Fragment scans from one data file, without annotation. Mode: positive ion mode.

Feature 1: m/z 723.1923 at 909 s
peak 220.1712 66
peak 381.1244 28
peak 382.1768 57
peak 481.0758 27
peak 496.1966 20
peak 527.2419 51
peak 681.3062 25
peak 706.2474 79
peak 707.2689 100
peak 708.3031 35

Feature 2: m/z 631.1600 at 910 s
peak 494.3031 22
peak 501.3929 21
peak 502.4924 22
peak 556.1735 31
peak 570.1357 23
peak 571.2258 22
peak 586.2828 34
peak 612.2936 100
peak 613.2811 75
peak 614.2272 30

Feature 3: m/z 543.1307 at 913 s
peak 212.1566 11
peak 355.2019 11
peak 365.1151 100
peak 413.3058 10
peak 498.2895 12
peak 500.1992 9
peak 526.2477 38
peak 527.3608 44
peak 528.3076 14
peak 535.8236 10

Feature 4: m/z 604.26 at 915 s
peak 456.2748 14
peak 474.3263 16
peak 527.2073 89
peak 529.1769 21
peak 543.1500 47
peak 545.3279 17
peak 559.2781 20
peak 585.3621 100
peak 586.3223 63
peak 587.2058 23

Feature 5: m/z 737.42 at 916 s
peak 394.0497 20
peak 527.4037 26
peak 607.3144 19
peak 615.9362 24
peak 676.2890 19
peak 691.1050 22
peak 693.2424 21
peak 718.2994 94
peak 719.3335 100
peak 720.4005 32

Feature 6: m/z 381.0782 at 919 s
peak 156.0395 22
peak 210.1684 15
peak 219.1286 31
peak 234.1851 15
peak 293.2078 25
peak 335.1602 30
peak 345.3914 15
peak 362.3253 86
peak 363.2755 100
peak 364.3454 29

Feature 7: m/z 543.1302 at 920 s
peak 200.0395 22
peak 355.1461 48
peak 366.3585 23
peak 381.2828 23
peak 382.2021 20
peak 427.3894 19
peak 524.4973 100
peak 525.2819 79
peak 526.2174 35
peak 533.2826 56

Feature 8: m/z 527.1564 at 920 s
peak 305.2267 6
peak 347.1992 91
peak 348.1856 11
peak 365.1729 100
peak 366.2784 11
peak 467.2156 60
peak 468.1468 11
peak 509.2005 25
peak 510.1392 6
peak 518.6530 8

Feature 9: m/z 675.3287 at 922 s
peak 512.2339 32
peak 527.2585 28
peak 554.0561 30
peak 614.1010 44
peak 630.3438 37
peak 631.2089 28
peak 656.3239 100
peak 657.4494 94
peak 658.3901 33
peak 665.1459 28

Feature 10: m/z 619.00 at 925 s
peak 437.3203 16
peak 503.1249 19
peak 535.1641 19
peak 558.2189 18
peak 559.1843 20
peak 574.2374 40
peak 575.2159 20
peak 600.3090 100
peak 601.2392 54
peak 609.1784 20

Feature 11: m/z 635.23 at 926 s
peak 471.5189 22
peak 505.2396 18
peak 514.2968 24
peak 519.2567 43
peak 576.4087 26
peak 590.1709 16
peak 598.1924 17
peak 616.3031 100
peak 617.3330 71
peak 618.3679 18

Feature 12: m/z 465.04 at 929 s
peak 303.0005 49
peak 405.2126 49
peak 406.1370 42
peak 419.0810 60
peak 420.2332 57
peak 434.1856 47
peak 436.2324 48
peak 446.1595 68
peak 447.1108 100
peak 448.1772 96

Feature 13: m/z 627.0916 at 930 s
peak 383.0020 27
peak 498.2732 23
peak 511.3037 26
peak 513.3272 24
peak 543.0902 19
peak 566.1584 19
peak 582.2571 41
peak 608.2975 100
peak 609.3240 73
peak 610.3204 24

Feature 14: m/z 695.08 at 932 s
peak 413.3400 31
peak 527.2755 38
peak 565.3917 27
peak 575.0874 29
peak 636.1859 32
peak 650.2257 30
peak 675.4907 67
peak 676.4742 100
peak 677.2529 47
peak 678.2828 46

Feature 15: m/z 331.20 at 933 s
peak 211.0708 25
peak 217.2757 36
peak 241.1833 19
peak 242.2615 17
peak 246.0815 20
peak 262.0222 23
peak 286.1622 15
peak 295.2211 20
peak 312.1593 100
peak 313.1833 72

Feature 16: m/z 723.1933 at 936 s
peak 381.1295 39
peak 527.1679 31
peak 594.3157 24
peak 603.1963 24
peak 638.2948 23
peak 676.4821 22
peak 678.4012 23
peak 704.2787 80
peak 705.2574 100
peak 706.2582 36

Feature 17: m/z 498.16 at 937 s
peak 305.2801 24
peak 351.2579 32
peak 382.1974 35
peak 429.2030 28
peak 437.2686 28
peak 462.2638 27
peak 479.2288 100
peak 480.2093 91
peak 481.2832 39
peak 488.9773 32

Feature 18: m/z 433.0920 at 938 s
peak 207.0054 30
peak 365.2000 48
peak 386.3577 16
peak 387.1218 35
peak 388.1708 26
peak 389.1820 16
peak 402.2250 23
peak 414.1808 100
peak 415.1968 55
peak 423.0522 21

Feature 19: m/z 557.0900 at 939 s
peak 394.3053 15
peak 396.3565 33
peak 427.3245 21
peak 436.2444 18
peak 443.2893 17
peak 512.1829 22
peak 512.9449 15
peak 538.2573 100
peak 539.3781 50
peak 540.2744 18

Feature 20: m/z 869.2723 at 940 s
peak 527.1864 63
peak 528.2296 100
peak 808.1234 11
peak 810.2043 15
peak 826.4838 10
peak 827.4797 10
peak 834.0752 10
peak 852.4010 32
peak 853.3199 39
peak 854.4048 12

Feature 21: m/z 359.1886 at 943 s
peak 140.1178 35
peak 196.0880 14
peak 227.2738 20
peak 244.2111 18
peak 245.2057 15
peak 268.1903 17
peak 313.1065 14
peak 340.1319 44
peak 341.1400 100
peak 342.2440 44

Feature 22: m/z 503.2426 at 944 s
peak 315.3726 13
peak 385.2408 12
peak 445.2655 11
peak 458.3307 14
peak 459.2772 13
peak 466.3241 15
peak 484.2850 100
peak 485.3353 45
peak 486.1126 15
peak 493.5251 23

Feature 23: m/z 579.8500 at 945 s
peak 459.1745 20
peak 464.1924 21
peak 481.3099 16
peak 519.3220 18
peak 535.2476 21
peak 536.5242 22
peak 537.4541 17
peak 561.2280 100
peak 562.2511 60
peak 570.3525 29

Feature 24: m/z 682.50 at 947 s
peak 527.2146 30
peak 552.2867 18
peak 553.2856 17
peak 566.4602 17
peak 607.3668 14
peak 621.2454 13
peak 637.1622 16
peak 663.3234 100
peak 664.3165 58
peak 665.2083 19

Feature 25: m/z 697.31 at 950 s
peak 429.1570 13
peak 527.1799 100
peak 528.2703 13
peak 550.3314 10
peak 576.1240 11
peak 577.1741 11
peak 652.3438 17
peak 678.3204 34
peak 679.3182 24
peak 680.2710 10

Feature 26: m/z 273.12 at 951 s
peak 156.1603 100
peak 166.1984 10
peak 182.1201 13
peak 183.1098 30
peak 184.1629 6
peak 200.0974 6
peak 201.1746 23
peak 228.1932 7
peak 237.0635 9
peak 255.0916 9

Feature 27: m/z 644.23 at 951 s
peak 515.2568 22
peak 523.1528 15
peak 528.3649 33
peak 530.2852 28
peak 583.2235 17
peak 599.2267 26
peak 608.3942 16
peak 625.2703 100
peak 626.3359 40
peak 627.2172 37

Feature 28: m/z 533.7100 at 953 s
peak 191.0784 44
peak 192.0925 39
peak 347.1330 16
peak 365.2106 18
peak 413.2393 29
peak 486.8043 19
peak 514.2985 28
peak 515.2608 51
peak 516.3046 41
peak 525.4865 100

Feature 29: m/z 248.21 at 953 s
peak 118.1201 100
peak 129.1701 2
peak 130.0578 3
peak 131.1447 45
peak 159.1752 5
peak 201.2014 22
peak 204.1481 5
peak 229.1167 6
peak 230.1964 13
peak 231.2402 3

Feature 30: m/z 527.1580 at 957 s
peak 347.1850 45
peak 348.1971 23
peak 349.2498 72
peak 365.1218 42
peak 366.1122 27
peak 367.1501 100
peak 469.2727 64
peak 511.1864 69
peak 512.2061 42
peak 519.9834 23

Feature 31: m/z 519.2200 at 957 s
peak 331.1283 19
peak 403.3386 14
peak 445.1558 11
peak 474.4173 14
peak 482.2550 11
peak 500.2322 100
peak 501.3020 33
peak 502.3129 16
peak 509.0538 18
peak 510.1806 14

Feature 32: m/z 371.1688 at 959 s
peak 118.1210 12
peak 255.3214 42
peak 256.2133 11
peak 284.2321 10
peak 327.1345 9
peak 328.3081 15
peak 354.2469 77
peak 355.2535 100
peak 356.2588 13
peak 363.6682 20

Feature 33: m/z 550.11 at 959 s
peak 207.1649 24
peak 387.0809 19
peak 429.2032 28
peak 430.1856 23
peak 489.2184 20
peak 513.1065 22
peak 531.1962 100
peak 532.2864 38
peak 533.2217 21
peak 539.8116 20

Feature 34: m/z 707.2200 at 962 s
peak 362.2971 31
peak 543.3108 62
peak 556.9777 27
peak 590.2666 31
peak 645.2866 67
peak 659.3547 28
peak 685.3198 44
peak 686.2280 100
peak 687.3187 100
peak 688.3813 52

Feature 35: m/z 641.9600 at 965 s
peak 413.2894 14
peak 512.3367 16
peak 513.4200 19
peak 521.0635 16
peak 526.3666 21
peak 528.5745 15
peak 595.0434 15
peak 597.3019 25
peak 623.2290 100
peak 624.4199 61

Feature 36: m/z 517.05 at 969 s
peak 174.0801 49
peak 246.1212 36
peak 264.0555 30
peak 345.3198 83
peak 426.1555 71
peak 426.7597 51
peak 435.1346 55
peak 498.2976 100
peak 499.1839 69
peak 507.4014 66

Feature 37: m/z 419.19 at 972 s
peak 297.2642 16
peak 315.2644 61
peak 325.0792 67
peak 333.1256 100
peak 351.0065 13
peak 388.1647 13
peak 400.2312 51
peak 401.2179 53
peak 402.1443 18
peak 410.1226 21

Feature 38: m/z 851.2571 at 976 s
peak 347.1829 15
peak 509.1871 66
peak 527.3395 31
peak 671.1992 87
peak 672.2068 23
peak 689.2883 100
peak 690.3788 16
peak 791.2742 94
peak 792.2722 25
peak 833.3547 14

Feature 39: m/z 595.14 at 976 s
peak 350.3144 20
peak 351.0644 25
peak 429.2706 19
peak 432.1898 21
peak 465.2960 22
peak 479.0762 25
peak 533.9206 18
peak 550.6361 25
peak 576.2760 100
peak 577.2154 60

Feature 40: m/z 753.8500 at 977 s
peak 249.0675 34
peak 410.9899 36
peak 429.2478 52
peak 527.1163 30
peak 624.3594 29
peak 638.2280 24
peak 710.3651 26
peak 734.3441 29
peak 735.4028 100
peak 736.3770 66

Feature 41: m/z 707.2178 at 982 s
peak 365.2133 100
peak 544.3201 13
peak 545.3303 13
peak 646.1707 16
peak 662.1277 14
peak 676.4343 12
peak 687.7119 22
peak 688.4076 40
peak 689.3585 42
peak 690.2042 12

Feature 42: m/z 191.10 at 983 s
peak 122.9644 63
peak 127.1678 7
peak 129.1049 6
peak 130.1516 9
peak 146.0651 3
peak 155.1374 4
peak 172.1437 22
peak 173.1462 100
peak 174.2101 23
peak 181.8369 5

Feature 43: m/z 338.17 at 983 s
peak 165.0799 16
peak 183.1736 100
peak 249.2116 7
peak 297.1048 23
peak 315.3287 82
peak 319.1469 70
peak 320.2192 32
peak 321.2226 9
peak 325.0545 45
peak 329.0680 16

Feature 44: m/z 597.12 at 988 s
peak 481.2729 27
peak 483.4453 22
peak 528.3630 19
peak 551.1450 19
peak 552.2274 27
peak 560.4282 19
peak 566.3176 29
peak 578.2330 100
peak 579.2148 54
peak 580.2906 22

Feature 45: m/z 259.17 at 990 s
peak 129.1573 31
peak 140.0834 61
peak 141.0229 44
peak 191.0969 35
peak 199.2229 34
peak 214.1513 31
peak 222.1330 32
peak 240.1046 66
peak 241.1522 100
peak 242.2567 35

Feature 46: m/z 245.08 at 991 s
peak 129.1112 48
peak 157.1170 19
peak 171.1551 34
peak 185.1951 15
peak 199.0467 100
peak 200.0245 19
peak 226.2069 44
peak 227.1629 53
peak 228.1542 14
peak 229.2572 93

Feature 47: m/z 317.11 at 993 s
peak 199.0757 10
peak 208.1969 9
peak 209.1941 35
peak 228.1348 23
peak 229.1226 9
peak 268.1578 13
peak 272.1236 23
peak 280.2036 10
peak 298.1729 100
peak 299.1105 28

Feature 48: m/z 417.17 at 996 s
peak 303.1820 25
peak 349.1329 23
peak 372.1662 19
peak 373.1226 17
peak 386.3173 20
peak 398.1922 100
peak 399.1788 83
peak 400.1629 24
peak 407.0924 18
peak 407.9424 19

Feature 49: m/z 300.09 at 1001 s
peak 211.2339 24
peak 226.1114 13
peak 241.0254 100
peak 242.1783 17
peak 255.0086 20
peak 271.2009 31
peak 281.2095 67
peak 282.1552 34
peak 283.2187 17
peak 290.7833 20

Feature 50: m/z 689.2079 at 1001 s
peak 347.1649 26
peak 365.1861 25
peak 509.2016 100
peak 510.3211 10
peak 527.2498 88
peak 528.3826 10
peak 569.2461 8
peak 629.2700 71
peak 630.2338 10
peak 671.2952 19

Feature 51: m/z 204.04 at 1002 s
peak 129.1229 81
peak 136.0215 24
peak 148.1071 13
peak 157.1589 12
peak 183.1867 55
peak 185.0998 52
peak 186.2142 100
peak 187.1708 26
peak 192.1118 33
peak 195.1911 13

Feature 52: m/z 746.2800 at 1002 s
peak 242.1675 30
peak 403.1226 62
peak 527.2223 41
peak 543.1620 24
peak 624.7509 24
peak 701.3452 29
peak 702.4006 30
peak 727.4009 66
peak 728.3279 100
peak 729.3929 30

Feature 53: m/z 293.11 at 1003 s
peak 118.1377 46
peak 140.1729 9
peak 175.0367 14
peak 204.1771 16
peak 222.1491 70
peak 247.1131 27
peak 248.0598 9
peak 274.1993 24
peak 275.1764 100
peak 276.2764 18

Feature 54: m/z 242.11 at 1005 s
peak 153.1155 3
peak 165.1131 16
peak 183.1668 100
peak 184.1160 3
peak 194.1201 15
peak 195.0997 2
peak 212.1029 6
peak 223.0643 8
peak 224.1546 25
peak 225.1945 45

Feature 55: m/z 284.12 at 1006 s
peak 153.1739 14
peak 207.1007 95
peak 224.2381 8
peak 225.2224 100
peak 236.1420 23
peak 237.2095 5
peak 254.2065 30
peak 265.1531 19
peak 266.1404 26
peak 267.2452 8

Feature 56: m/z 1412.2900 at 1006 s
peak 585.0752 44
peak 1239.6171 50
peak 1248.4231 100
peak 1255.3618 58
peak 1323.2827 62
peak 1328.5042 46
peak 1337.0096 63
peak 1350.5095 54
peak 1351.5153 87
peak 1391.7059 45

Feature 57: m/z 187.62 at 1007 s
peak 114.0858 28
peak 117.1123 100
peak 124.1236 7
peak 129.1092 9
peak 131.1481 20
peak 143.1039 10
peak 146.1823 18
peak 168.9892 16
peak 170.1500 50
peak 178.0374 7

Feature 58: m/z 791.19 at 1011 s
peak 509.2880 19
peak 528.3157 21
peak 671.2971 21
peak 729.5541 19
peak 731.3069 37
peak 744.0966 24
peak 746.2854 20
peak 772.3494 76
peak 773.3438 100
peak 774.3923 24

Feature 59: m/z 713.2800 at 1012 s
peak 208.0748 21
peak 370.1182 20
peak 527.3184 100
peak 543.2924 46
peak 592.1154 21
peak 666.0751 23
peak 669.4027 24
peak 694.2006 78
peak 695.2643 49
peak 696.2671 30

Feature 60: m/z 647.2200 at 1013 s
peak 461.2154 17
peak 484.0941 21
peak 499.2528 27
peak 526.2379 19
peak 527.2462 21
peak 531.3494 21
peak 602.3320 21
peak 628.2963 100
peak 629.2864 69
peak 630.1927 33

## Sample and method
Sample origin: Bacillus
Acquired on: LTQ FT
Study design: Bacterial colonies of many Bacillus and Pseudomonas strains were analysed by nanoDESI MS/MS to build a molecular network of their metabolites. The design compares strains across two genera without treatments.
This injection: material: bacterial colony; method: nanoDESI LTQ FT
Project: MS/MS networking guided analysis of molecule and gene cluster families - Figure 1
Accession: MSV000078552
